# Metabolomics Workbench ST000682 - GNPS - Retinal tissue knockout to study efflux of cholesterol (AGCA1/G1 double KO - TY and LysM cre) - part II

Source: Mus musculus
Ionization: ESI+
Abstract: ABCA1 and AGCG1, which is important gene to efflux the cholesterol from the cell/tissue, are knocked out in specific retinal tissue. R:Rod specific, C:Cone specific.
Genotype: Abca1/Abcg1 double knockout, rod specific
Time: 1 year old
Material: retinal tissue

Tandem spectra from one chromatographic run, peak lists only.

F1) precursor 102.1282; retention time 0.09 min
main peaks [20-100%]: 60.044 60.080
other peaks [0-20%]: 57.069 58.065

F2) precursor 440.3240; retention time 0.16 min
main peaks [20-100%]: 149.022 205.086 313.145
other peaks [0-20%]: 115.078 173.116 198.986 203.129 209.084 233.175 279.159 313.231 313.279 347.235 423.260

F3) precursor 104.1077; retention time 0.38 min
main peaks [20-100%]: 58.065 60.080
other peaks [0-20%]: 56.048 59.072

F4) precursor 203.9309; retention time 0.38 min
main peaks [20-100%]: 156.041 203.928
other peaks [0-20%]: 60.082 85.030 144.101 145.055

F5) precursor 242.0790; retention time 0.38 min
main peaks [20-100%]: 156.042 183.006 188.829 203.932 204.126 242.080
other peaks [0-20%]: 112.895 114.893 120.925 145.050 183.097 186.825 187.101 203.969

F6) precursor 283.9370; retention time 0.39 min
main peaks [20-100%]: 152.056 156.043 201.932 203.930 242.077
other peaks [0-20%]: 135.028 183.012 185.959 188.824 188.833 204.126 204.176 207.987 283.938

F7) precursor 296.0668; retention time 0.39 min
main peaks [20-100%]: 149.023 201.933
other peaks [0-20%]: 112.895 114.893 152.058 156.044 185.960 203.932 204.129 207.992 236.987 242.082 283.938 284.096

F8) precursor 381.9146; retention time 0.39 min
main peaks [20-100%]: 201.932
other peaks [0-20%]: 149.023 152.056 156.040 185.960 203.936 236.991 242.080 283.937 284.096 284.127 296.065 299.909 381.917

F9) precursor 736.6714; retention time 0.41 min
main peaks [20-100%]: 136.939 218.943 234.916 300.946 316.919 332.894 398.924 414.899 496.897 594.875
other peaks [0-20%]: 292.875 464.784 512.876 736.669

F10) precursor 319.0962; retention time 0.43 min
main peaks [20-100%]: 136.940 138.939 201.934 220.942 319.097
other peaks [0-20%]: 122.926 218.943 220.902 234.919 236.916 294.874 295.015 295.101 299.911

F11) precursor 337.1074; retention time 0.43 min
main peaks [20-100%]: 138.938 319.095 337.105
other peaks [0-20%]: 136.940 140.937 201.935 218.943 220.941 234.915 236.915 238.915 295.012 299.914 318.920

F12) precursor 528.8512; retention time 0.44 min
main peaks [20-100%]: 136.940 234.918 332.894 429.219
other peaks [0-20%]: 292.878 308.849 327.150 341.166 390.859 429.153 430.873 488.834 489.132 528.854

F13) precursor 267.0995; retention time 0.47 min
main peaks [20-100%]: 267.099
other peaks [0-20%]: 67.058 94.924 112.903 117.072 121.061 123.085 134.071 137.090 139.016 168.962 207.106 209.050 249.176

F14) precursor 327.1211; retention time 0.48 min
main peaks [20-100%]: 277.081 311.129 327.119
other peaks [0-20%]: 153.054 176.877 191.109 209.118 229.138 237.114 251.037 289.086 289.141 311.092 311.170

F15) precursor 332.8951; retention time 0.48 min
main peaks [20-100%]: 136.940 234.916 277.085 311.128 327.123
other peaks [0-20%]: 209.120 212.845 237.110 289.142 311.162 311.189 327.152 327.173 332.894

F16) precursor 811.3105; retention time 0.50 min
main peaks [20-100%]: 425.135 453.167
other peaks [0-20%]: 469.163 811.306

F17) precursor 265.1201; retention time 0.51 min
main peaks [20-100%]: 107.089 131.067 133.065 135.078 149.021 247.133 265.120
other peaks [0-20%]: 85.063 91.059 96.924 119.082 121.028 131.090 166.956

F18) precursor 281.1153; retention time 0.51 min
main peaks [20-100%]: 135.079 150.025 151.028
other peaks [0-20%]: 69.036 83.050 107.085 119.085 129.054 133.064 147.064 149.024 265.115 265.135 265.171

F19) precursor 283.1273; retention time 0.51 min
main peaks [20-100%]: 135.080 149.023 150.026 151.027 265.129 281.130
other peaks [0-20%]: 114.961 119.050 133.065 147.069 207.095 265.084 281.075 281.177

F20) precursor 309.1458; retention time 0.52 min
main peaks [20-100%]: 281.135 283.133 285.109 285.154 303.114
other peaks [0-20%]: 151.030 210.866 281.167 283.089 283.116 285.132 303.159 303.176 303.240

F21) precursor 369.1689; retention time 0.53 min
main peaks [20-100%]: 317.117 325.147 369.164
other peaks [0-20%]: 218.940 281.116 283.105 285.110 303.153 309.105 309.145 315.089 315.151 325.108 325.248

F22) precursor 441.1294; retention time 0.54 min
main peaks [20-100%]: 317.113 409.161
other peaks [0-20%]: 119.085 277.086 309.133 315.081 315.190 325.104 325.144 325.247 369.128 369.171 369.196 409.243

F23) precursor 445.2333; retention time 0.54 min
main peaks [20-100%]: 59.063 317.116 409.164 441.138 445.232
other peaks [0-20%]: 194.120 309.152 325.135 325.215 325.240 369.155 441.183 441.206 441.243

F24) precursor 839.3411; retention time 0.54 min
main peaks [20-100%]: 425.137 453.168
other peaks [0-20%]: 409.161 445.229 839.341

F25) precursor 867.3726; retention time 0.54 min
main peaks [20-100%]: 453.167 454.395 454.721 455.064 867.373
other peaks [0-20%]: 425.137 451.729 454.058 454.255 454.882 839.348

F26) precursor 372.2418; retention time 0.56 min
main peaks [20-100%]: 163.075 372.243
other peaks [0-20%]: 135.080 161.094 165.075 221.186 239.129 239.158 239.172 299.137 355.220 356.215 357.221

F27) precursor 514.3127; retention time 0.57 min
main peaks [20-100%]: 473.263
other peaks [0-20%]: 100.112 119.086 135.080 415.213 438.196 454.178 457.171 473.136 479.161 479.251 514.318

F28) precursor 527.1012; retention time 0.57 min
main peaks [20-100%]: 473.261
other peaks [0-20%]: 112.895 415.214 438.199 453.164 454.173 457.176 457.192 473.339 479.168 497.371 514.171 514.196 514.311

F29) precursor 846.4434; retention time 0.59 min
main peaks [20-100%]: 415.211 432.238 846.442
other peaks [0-20%]: 119.086 135.080 147.065 281.138 295.118 397.202 413.896 430.867 453.168

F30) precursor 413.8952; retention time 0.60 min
main peaks [20-100%]: 119.083 133.064 149.025 277.214 295.124 295.159 295.194
other peaks [0-20%]: 133.105 136.943 237.148 259.205 295.104 295.217 295.238

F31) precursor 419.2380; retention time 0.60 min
main peaks [20-100%]: 417.215
other peaks [0-20%]: 119.085 120.089 121.093 135.081 136.083 282.143 283.143 295.129 296.127 297.122 415.889 417.271 419.242

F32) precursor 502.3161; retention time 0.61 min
main peaks [20-100%]: 88.113 437.195 502.317
other peaks [0-20%]: 303.120

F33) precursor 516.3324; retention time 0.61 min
main peaks [20-100%]: 102.128 437.195 502.318 516.331
other peaks [0-20%]: 60.084 101.108 119.086 415.213

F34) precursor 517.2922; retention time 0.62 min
main peaks [20-100%]: 102.127 437.192 502.316
other peaks [0-20%]: 60.084 103.085 103.131 119.086 415.208 475.156 502.377 514.703 517.285

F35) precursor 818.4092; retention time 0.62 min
main peaks [20-100%]: 387.185 415.211 432.237 516.331 517.329 818.412
other peaks [0-20%]: 119.085 135.079 281.139 295.116 331.130 404.210 437.193 502.316

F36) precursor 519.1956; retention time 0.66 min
main peaks [20-100%]: 437.191 453.165 513.174
other peaks [0-20%]: 185.011 251.057 269.072 277.072 295.085 379.096 455.173 459.171 471.170 513.303 519.201

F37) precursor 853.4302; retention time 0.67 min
main peaks [20-100%]: 437.193 438.197 439.199
other peaks [0-20%]: 415.209 416.214 417.217 418.219 419.224 433.240 434.245 435.245 453.167 850.456

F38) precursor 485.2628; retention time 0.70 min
main peaks [20-100%]: 71.062 397.201 485.266
other peaks [0-20%]: 119.085 133.065 171.117 199.111 263.130 284.179 468.323

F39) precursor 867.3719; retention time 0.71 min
main peaks [20-100%]: 453.166 454.395 454.722 867.373
other peaks [0-20%]: 451.730 454.058 454.254 454.882 455.063

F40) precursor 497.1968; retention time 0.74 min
main peaks [20-100%]: 415.212 429.228 443.207 460.269 467.183
other peaks [0-20%]: 281.143 363.130 425.206 437.205 446.236 446.266 446.301 460.222 460.338

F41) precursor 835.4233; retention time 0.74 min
main peaks [20-100%]: 421.219 467.183 835.421
other peaks [0-20%]: 229.056 363.124 415.212 429.227 437.192 439.224 443.212 446.253 453.170 460.270 497.199

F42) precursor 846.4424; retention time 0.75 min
main peaks [20-100%]: 415.211 432.237 846.442
other peaks [0-20%]: 119.085 135.080 281.138 295.117 397.201 413.896 421.221 835.423

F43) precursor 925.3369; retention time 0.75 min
main peaks [20-100%]: 415.212
other peaks [0-20%]: 119.086 135.081 281.138 295.119 397.202 432.240 453.165 511.125 511.222 846.439 925.329

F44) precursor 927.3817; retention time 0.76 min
main peaks [20-100%]: 415.211 453.163 511.125 513.180 867.360 927.383
other peaks [0-20%]: 281.138 432.240 437.194 471.171 511.209 513.123 846.438 925.336

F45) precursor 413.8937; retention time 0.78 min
main peaks [20-100%]: 119.085 133.064 175.015 331.129 387.192 397.201
other peaks [0-20%]: 135.080 263.132 275.070 279.122 290.271 313.120 314.123 370.185

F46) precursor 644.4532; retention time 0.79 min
main peaks [20-100%]: 230.247 473.266 644.449
other peaks [0-20%]: 331.132 371.226 415.206 454.160 472.164 483.352 497.371 500.381 514.181 514.316 514.394

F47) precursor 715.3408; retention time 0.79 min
main peaks [20-100%]: 230.247 437.192 473.262 644.450
other peaks [0-20%]: 301.142 415.217 453.168 454.160 500.377 500.399 514.179 514.321 514.380 715.343

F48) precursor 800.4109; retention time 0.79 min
main peaks [20-100%]: 230.246 369.180 386.208 415.211 437.193 473.265 644.453
other peaks [0-20%]: 119.086 313.121 432.235 514.181 715.330 715.358 800.409

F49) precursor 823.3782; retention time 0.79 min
main peaks [20-100%]: 437.193 823.377
other peaks [0-20%]: 230.247 313.115 369.181 386.208 409.175 415.211 432.240 453.162 455.168 473.266 644.455 800.410

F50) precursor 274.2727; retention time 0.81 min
main peaks [20-100%]: 212.236 230.246 274.272
other peaks [0-20%]: 57.073 133.097 141.087 193.127 239.202 257.180

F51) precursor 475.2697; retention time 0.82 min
main peaks [20-100%]: 453.166 456.169
other peaks [0-20%]: 59.062 60.065 119.085 120.089 135.078 263.133 264.127 416.212 439.329 440.248 456.274 456.361

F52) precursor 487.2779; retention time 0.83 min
main peaks [20-100%]: 453.164 456.172 475.287 487.283
other peaks [0-20%]: 59.062 119.086 263.130 416.215 440.247 456.254 456.285 458.251 475.135 475.159

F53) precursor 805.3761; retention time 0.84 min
main peaks [20-100%]: 437.194 451.166 805.372
other peaks [0-20%]: 331.131 377.091 387.191 391.169 395.101 433.155 453.165 456.173 487.281 507.227 524.261

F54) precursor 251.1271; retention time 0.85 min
main peaks [20-100%]: 133.064 149.022
other peaks [0-20%]: 121.031 133.100 135.115 149.129 153.125 177.053 179.104 191.177 209.133 209.154 209.187 251.126

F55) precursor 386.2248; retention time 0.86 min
main peaks [20-100%]: 313.120 369.182
other peaks [0-20%]: 83.050 133.064 134.068 145.100 175.015 183.115 201.128 227.046 251.128 257.056 304.298 351.196

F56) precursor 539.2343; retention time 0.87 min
main peaks [20-100%]: 437.194 539.241
other peaks [0-20%]: 125.106 303.121 484.306

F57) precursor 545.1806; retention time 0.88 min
main peaks [20-100%]: 437.193 489.119 539.239 545.178
other peaks [0-20%]: 88.112 303.119 381.106 425.146 438.198 452.166 453.165 484.307 539.329

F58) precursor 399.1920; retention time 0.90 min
main peaks [20-100%]: 163.075 343.131 399.194
other peaks [0-20%]: 119.086 120.092 129.070 227.046 287.069 317.107 321.244 326.200 338.963 343.232 343.261

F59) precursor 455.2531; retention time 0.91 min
main peaks [20-100%]: 59.063 439.196 451.163 455.253
other peaks [0-20%]: 331.129 343.132 377.090 387.198 395.104 399.198 401.208 433.156 434.177 451.291

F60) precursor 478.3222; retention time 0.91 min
main peaks [20-100%]: 455.168 478.320
other peaks [0-20%]: 331.132 343.133 353.191 395.099 434.256 437.191 439.197 449.277 451.165 451.294 455.254 461.218

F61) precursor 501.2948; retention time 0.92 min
main peaks [20-100%]: 478.321 501.296
other peaks [0-20%]: 59.063 119.084 415.209 419.182 434.262 449.280 451.165 455.170 455.254 461.220 486.298

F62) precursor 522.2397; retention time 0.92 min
main peaks [20-100%]: 393.086 449.149
other peaks [0-20%]: 260.992 337.024 455.170 455.255 466.176 478.322 486.298 501.211 501.295 505.221 522.240

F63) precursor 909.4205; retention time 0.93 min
main peaks [20-100%]: 393.086 449.149 495.213
other peaks [0-20%]: 260.992 337.024 453.169 466.175 478.321 501.294 505.226 522.241 909.420

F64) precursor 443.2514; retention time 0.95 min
main peaks [20-100%]: 59.063 407.184 416.215 423.154 443.255
other peaks [0-20%]: 119.086 133.064 135.082 251.126 281.138 282.144 351.094 433.175 433.237

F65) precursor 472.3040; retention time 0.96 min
main peaks [20-100%]: 407.190 416.217 423.159 443.115 443.252
other peaks [0-20%]: 88.114 133.067 281.143 282.142 351.097 381.112 433.158 433.238 472.308

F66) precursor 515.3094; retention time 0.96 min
main peaks [20-100%]: 59.063 495.214 515.312
other peaks [0-20%]: 407.179 416.218 423.160 435.154 443.128 443.260 492.250 492.281

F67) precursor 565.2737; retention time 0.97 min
main peaks [20-100%]: 495.214 515.311
other peaks [0-20%]: 59.063 416.220 423.161 435.153 443.244 492.257 495.305 498.364 515.187 515.404 565.282

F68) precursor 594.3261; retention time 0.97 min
main peaks [20-100%]: 495.213 515.310 565.283
other peaks [0-20%]: 88.113 416.211 435.161 467.162 472.273 492.240 492.307 509.233 515.209 515.390 577.282

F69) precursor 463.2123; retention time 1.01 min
main peaks [20-100%]: 59.063 133.064 251.128 366.140 385.206 385.296 463.211
other peaks [0-20%]: 235.130 365.138 366.265 367.190 381.111 385.081 385.341

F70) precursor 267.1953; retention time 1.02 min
main peaks [20-100%]: 98.985 149.023 155.048 211.110 263.132
other peaks [0-20%]: 116.997 119.093 133.063 147.119 245.217 262.978 263.098 263.220 263.240

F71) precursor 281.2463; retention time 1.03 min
main peaks [20-100%]: 149.023 150.026 151.028 211.109 267.173
other peaks [0-20%]: 57.073 133.063 155.046 206.087 207.089 245.220 263.127 263.238 281.246

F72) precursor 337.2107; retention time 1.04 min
main peaks [20-100%]: 59.063 318.297 335.124
other peaks [0-20%]: 133.065 159.118 187.112 256.262 300.261 301.266 313.139 317.115 318.117 335.226 337.213

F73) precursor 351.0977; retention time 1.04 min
main peaks [20-100%]: 318.299 335.124 351.098
other peaks [0-20%]: 133.064 159.115 187.110 256.264 300.274 313.140 317.114 318.116 319.223 337.130 337.212

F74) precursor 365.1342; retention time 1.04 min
main peaks [20-100%]: 335.125 351.100 365.136
other peaks [0-20%]: 256.261 277.089 300.272 318.300 337.129 337.185 337.206 337.224 349.988 351.190 351.208

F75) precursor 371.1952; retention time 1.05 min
main peaks [20-100%]: 59.063 335.127 351.098 365.135 371.198
other peaks [0-20%]: 119.085 145.104 185.131 256.262 315.134 318.300 337.216 337.250 365.218

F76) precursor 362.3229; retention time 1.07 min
main peaks [20-100%]: 149.023 362.327
other peaks [0-20%]: 121.027 163.073 165.080 205.086 256.261 279.160 281.207 295.221 296.258 300.290 327.253 345.272

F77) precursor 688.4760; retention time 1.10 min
main peaks [20-100%]: 184.073 568.340
other peaks [0-20%]: 274.273 478.320 550.329

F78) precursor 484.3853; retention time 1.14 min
main peaks [20-100%]: 156.136 456.287 467.357 484.383
other peaks [0-20%]: 88.113 301.140 313.113 313.133 369.207 386.226 386.320 427.222 427.242 456.171

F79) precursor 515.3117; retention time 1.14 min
main peaks [20-100%]: 59.064 156.139 301.142 313.133 456.286 467.362 484.383 515.312
other peaks [0-20%]: 263.128 327.208 386.206 386.339 427.228 456.177

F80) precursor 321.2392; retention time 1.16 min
main peaks [20-100%]: 274.274 299.260 321.241
other peaks [0-20%]: 151.108 155.144 245.225 253.250 256.262 263.236 274.201 281.249 316.173 316.214 316.282

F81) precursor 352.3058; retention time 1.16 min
main peaks [20-100%]: 274.273 299.256 321.238 335.280
other peaks [0-20%]: 74.097 133.087 195.120 235.243 245.227 256.262 263.233 281.245 317.214 352.310

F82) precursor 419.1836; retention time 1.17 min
main peaks [20-100%]: 199.071 299.161 399.250 419.181
other peaks [0-20%]: 208.103 265.129 274.272 299.257 317.115 321.243 335.277 352.248 399.203 399.321

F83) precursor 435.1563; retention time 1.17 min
main peaks [20-100%]: 399.250 419.179 435.157
other peaks [0-20%]: 119.087 199.071 274.270 299.158 299.260 317.110 321.239 335.273 380.302 399.208 399.318

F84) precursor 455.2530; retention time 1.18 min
main peaks [20-100%]: 448.342
other peaks [0-20%]: 59.062 119.087 399.250 419.186 423.331 435.156 440.358 455.250

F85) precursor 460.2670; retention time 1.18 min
main peaks [20-100%]: 133.064 448.342 455.171
other peaks [0-20%]: 135.080 187.112 231.100 249.111 309.172 399.247 419.181 435.160 440.352 455.253 460.273

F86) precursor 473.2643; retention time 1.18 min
main peaks [20-100%]: 59.062 448.341 473.264
other peaks [0-20%]: 133.065 231.102 249.111 309.167 419.185 425.228 435.154 455.168 455.255 456.240 460.271

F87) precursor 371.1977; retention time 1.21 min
main peaks [20-100%]: 159.020 371.198
other peaks [0-20%]: 57.072 59.063 71.051 83.050 147.115 149.023 165.029 215.082 280.165 300.261 317.114 366.266

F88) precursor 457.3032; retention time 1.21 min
main peaks [20-100%]: 371.198 449.185 449.344
other peaks [0-20%]: 59.063 119.086 159.020 161.132 215.082 243.016 317.112 366.256 417.161 449.284 457.299

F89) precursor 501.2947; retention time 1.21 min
main peaks [20-100%]: 59.063 371.195 449.187 449.347 457.294 501.292
other peaks [0-20%]: 161.132 243.020 317.114 366.278 399.253 449.165 457.262 457.350

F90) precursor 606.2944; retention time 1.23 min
main peaks [20-100%]: 184.072 385.274 526.292 531.245 544.335 590.318 606.302
other peaks [0-20%]: 146.981 407.250 457.294 501.299 520.342 547.210 590.416

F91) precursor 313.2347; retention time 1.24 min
main peaks [20-100%]: 91.055 149.023 205.085 313.239
other peaks [0-20%]: 229.109 247.229 249.114 257.211 271.223 288.283 293.251 294.209 295.268 311.222
